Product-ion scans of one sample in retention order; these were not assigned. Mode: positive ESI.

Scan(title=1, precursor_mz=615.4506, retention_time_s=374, m_z=[89.0575, 133.0835, 227.1990, 228.2023, 597.4211, 598.4247, 615.4510], rel=[4, 6, 100, 15, 18, 6, 18])

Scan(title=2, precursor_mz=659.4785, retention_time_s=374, m_z=[89.0575, 133.0838, 227.1990, 228.2021, 641.4470, 642.4518, 659.4780], rel=[5, 5, 100, 15, 10, 4, 17])

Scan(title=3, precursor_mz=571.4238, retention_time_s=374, m_z=[89.0571, 133.0840, 227.1988, 228.2022, 553.3942, 554.3970, 571.4233], rel=[4, 4, 100, 16, 16, 5, 12])

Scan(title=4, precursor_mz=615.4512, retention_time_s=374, m_z=[89.0575, 133.0840, 177.1096, 227.1990, 228.2020, 597.4211, 598.4227, 615.4506], rel=[4, 5, 3, 100, 15, 18, 7, 20])

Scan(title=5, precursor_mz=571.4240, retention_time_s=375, m_z=[89.0573, 133.0841, 227.1991, 228.2024, 553.3942, 554.3986, 571.4243], rel=[4, 4, 100, 16, 17, 5, 11])

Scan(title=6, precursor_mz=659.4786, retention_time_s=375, m_z=[89.0573, 133.0836, 227.1990, 228.2024, 641.4479, 642.4512, 659.4775], rel=[6, 6, 100, 16, 10, 3, 16])

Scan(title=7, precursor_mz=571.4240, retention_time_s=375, m_z=[89.0573, 133.0837, 227.1989, 228.2024, 553.3946, 554.3979, 571.4245], rel=[4, 4, 100, 16, 23, 7, 14])

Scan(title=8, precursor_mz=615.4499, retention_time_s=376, m_z=[89.0575, 133.0843, 227.1990, 228.2021, 597.4208, 598.4243, 615.4514], rel=[4, 5, 100, 16, 13, 4, 14])

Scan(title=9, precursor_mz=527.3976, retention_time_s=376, m_z=[133.0838, 227.1991, 228.2025, 509.3678, 510.3722, 527.3990], rel=[3, 100, 16, 17, 5, 6])

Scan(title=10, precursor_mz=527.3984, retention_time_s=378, m_z=[133.0840, 227.1991, 228.2025, 509.3679, 510.3719, 527.3986], rel=[3, 100, 15, 18, 5, 6])

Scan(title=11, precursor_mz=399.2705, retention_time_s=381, m_z=[397.2690, 399.2705], rel=[11, 100])

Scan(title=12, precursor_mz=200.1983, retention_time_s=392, m_z=[111.1127, 113.0600, 123.1150, 153.9511, 200.1985], rel=[5, 3, 3, 3, 100])

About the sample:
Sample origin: Homo sapiens
Mass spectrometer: maXis impact HD
Preparation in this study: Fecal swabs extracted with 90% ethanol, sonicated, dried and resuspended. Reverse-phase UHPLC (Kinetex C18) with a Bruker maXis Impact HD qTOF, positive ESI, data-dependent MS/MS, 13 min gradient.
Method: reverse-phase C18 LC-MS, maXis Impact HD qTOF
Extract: 90% ethanol-water
Material: stool (fecal swab)
Title: American Gut Phase 1 - Metabolomics
Accession: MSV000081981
